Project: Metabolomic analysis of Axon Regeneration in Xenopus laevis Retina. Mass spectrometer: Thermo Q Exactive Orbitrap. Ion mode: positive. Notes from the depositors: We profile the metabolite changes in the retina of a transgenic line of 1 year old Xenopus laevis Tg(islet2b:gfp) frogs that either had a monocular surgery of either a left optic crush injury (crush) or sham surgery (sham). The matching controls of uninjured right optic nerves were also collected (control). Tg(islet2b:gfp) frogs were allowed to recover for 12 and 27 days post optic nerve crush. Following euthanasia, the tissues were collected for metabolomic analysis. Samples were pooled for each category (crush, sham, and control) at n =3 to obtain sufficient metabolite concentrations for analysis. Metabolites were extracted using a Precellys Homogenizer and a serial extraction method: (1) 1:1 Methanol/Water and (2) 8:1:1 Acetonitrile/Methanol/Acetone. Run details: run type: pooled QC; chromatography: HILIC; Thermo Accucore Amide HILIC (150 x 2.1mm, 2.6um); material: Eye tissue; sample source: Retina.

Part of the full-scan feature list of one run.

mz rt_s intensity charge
402.2687 73 1.6e5 -
111.0919 73 1.5e5 -
153.1384 73 1.5e5 -
168.1227 73 1.5e5 -
271.2738 73 1.4e5 -
387.0862 73 1.4e5 -
461.3473 73 1.4e5 -
625.3906 73 1.4e5 -
366.2912 73 1.3e5 -
752.5134 73 1.3e5 -
568.3408 73 1.3e5 -
285.3273 73 1.3e5 -
245.1102 73 1.3e5 -
103.0950 73 1.3e5 -
352.3048 73 1.2e5 -
283.1742 73 1.2e5 -
251.1847 73 1.2e5 -
457.2759 73 1.2e5 -
611.3735 73 1.2e5 -
285.2893 73 1.2e5 -
374.3408 73 1.2e5 -
100.1124 73 1.2e5 -
417.2085 73 1.2e5 -
164.0397 73 1.1e5 -
299.3050 73 1.1e5 -
338.2599 73 1.1e5 -
182.1900 73 1.1e5 -
540.4245 73 1.0e5 -
489.3176 73 1.0e5 -
363.1981 73 1.0e5 -
461.2346 73 1.0e5 -
526.3573 73 1.0e5 -
121.9744 73 1.0e5 -
430.2635 73 9.8e4 -
368.4243 73 9.7e4 -
477.2643 73 9.6e4 -
659.3518 73 9.5e4 -
102.1280 73 9.4e4 -
270.3148 73 8.9e4 -
441.3603 73 8.9e4 -
699.4256 73 8.7e4 -
656.3926 73 8.7e4 -
202.1797 73 8.7e4 -
312.2372 73 8.6e4 -
655.3994 73 8.6e4 -
607.3801 73 8.3e4 -
405.2601 73 8.1e4 -
352.1814 73 8.1e4 -
405.2450 73 7.7e4 -
786.4741 73 7.6e4 -
732.5446 73 7.6e4 -
505.2605 73 7.5e4 -
411.3500 73 7.4e4 -
584.4715 73 7.4e4 -
389.1772 73 7.2e4 -
114.1278 73 7.2e4 -
342.2114 73 7.1e4 -
203.1751 78 8.7e5 -
526.4300 78 8.1e5 1
155.1442 78 8.0e5 -
525.2659 78 7.7e5 1
87.1002 78 7.7e5 -
179.0634 78 7.3e5 -
482.4039 78 6.7e5 1
444.3154 78 6.6e5 -
132.1018 78 6.5e5 -
454.3726 78 6.4e5 1
597.3384 78 6.2e5 1
273.1666 78 6.0e5 -
570.4562 78 5.9e5 1
493.3123 78 5.9e5 1
453.1663 78 5.8e5 -
553.3117 78 5.4e5 -
520.3314 78 5.4e5 1
299.1206 78 5.3e5 -
631.2996 78 5.3e5 1
318.2784 78 5.3e5 -
542.4247 78 5.3e5 1
132.0031 78 5.0e5 -
119.1179 78 4.8e5 -
289.1614 78 4.7e5 -
219.0945 78 4.6e5 -
587.2735 78 4.6e5 -
398.2406 78 4.6e5 -
537.3385 78 4.5e5 -
487.3594 78 4.5e5 -
415.3020 78 4.5e5 -
358.2425 78 4.5e5 -
429.3177 78 4.3e5 -
424.3621 78 4.3e5 1
337.1455 78 4.2e5 -
459.3280 78 4.1e5 1
296.2940 78 3.6e5 -
396.3310 78 3.5e5 -
146.9801 78 3.5e5 -
547.3594 78 3.4e5 -
449.2863 78 3.3e5 -
685.3909 78 3.3e5 -
319.1719 78 3.3e5 -
366.2914 78 3.3e5 -
473.3438 78 3.2e5 -
479.3580 78 3.1e5 -
543.2474 78 3.1e5 -
401.2866 78 3.1e5 -
509.2924 78 3.1e5 1
399.3071 78 3.1e5 -
399.2497 78 3.0e5 -
477.3425 78 2.9e5 -
519.3281 78 2.9e5 -
168.1227 78 2.9e5 -
342.1010 78 2.8e5 -
412.2531 78 2.8e5 -
505.3127 78 2.7e5 -
456.2792 78 2.7e5 -
270.1903 78 2.7e5 -
380.3360 78 2.7e5 -
658.5084 78 2.7e5 1
151.0962 78 2.6e5 -
371.2759 78 2.6e5 -
591.3855 78 2.6e5 -
338.2600 78 2.6e5 -
153.1384 78 2.5e5 -
452.3207 78 2.5e5 -
475.3019 78 2.5e5 -
251.1848 78 2.5e5 -
414.2145 78 2.4e5 -
69.0454 78 2.3e5 -
473.2634 78 2.3e5 1
659.5820 78 2.3e5 -
532.3680 78 2.3e5 -
541.2608 78 2.3e5 -
517.3697 78 2.2e5 -
625.3907 78 2.1e5 -
461.3473 78 2.1e5 -
121.9744 78 2.1e5 -
189.0519 78 2.1e5 -
644.4924 78 2.1e5 -
220.0793 78 2.0e5 -
231.1268 78 2.0e5 -
577.3698 78 2.0e5 -
389.1772 78 2.0e5 -
164.0398 78 2.0e5 -
302.2836 78 2.0e5 -
489.3175 78 2.0e5 -
90.9770 78 1.9e5 -
547.3803 78 1.9e5 -
549.3388 78 1.9e5 -
121.0162 78 1.9e5 -
363.1979 78 1.9e5 -
635.4115 78 1.8e5 -
763.3779 78 1.8e5 -
275.1459 78 1.8e5 -
608.3832 78 1.7e5 -
434.3115 78 1.7e5 -
621.3961 78 1.6e5 -
575.4114 78 1.6e5 -
489.3379 78 1.6e5 -
374.3409 78 1.6e5 -
561.3959 78 1.6e5 -
94.0655 78 1.6e5 -
698.5335 78 1.5e5 -
270.3148 78 1.5e5 -
312.2372 78 1.5e5 -
411.1610 78 1.4e5 -
586.3781 78 1.4e5 -
746.5601 78 1.4e5 -
391.1927 78 1.4e5 -
703.3775 78 1.3e5 -
376.2579 78 1.3e5 -
461.2344 78 1.3e5 -
546.3984 78 1.3e5 -
542.3522 78 1.3e5 -
677.3220 78 1.3e5 -
540.4245 78 1.2e5 -
461.2860 78 1.2e5 -
148.0965 78 1.2e5 -
342.2113 78 1.2e5 -
867.5234 78 1.1e5 -
652.4102 78 1.1e5 -
498.3257 78 1.1e5 -
630.4043 78 1.0e5 -
532.3827 79 9.2e5 1
421.3162 79 8.9e5 1
566.3440 79 8.8e5 1
346.3095 79 8.5e5 1
576.4090 79 8.5e5 1
548.3626 79 7.2e5 1
283.1744 79 7.2e5 -
620.4350 79 7.2e5 1
118.0863 79 7.1e5 -
453.2083 79 7.0e5 -
118.1227 79 6.9e5 -
400.2894 79 6.9e5 1
125.1073 79 6.5e5 -
488.3564 79 6.5e5 1
610.3699 79 6.3e5 1
498.3987 79 6.1e5 1
95.0607 79 6.1e5 -
144.9819 79 5.9e5 -
522.3180 79 5.9e5 1
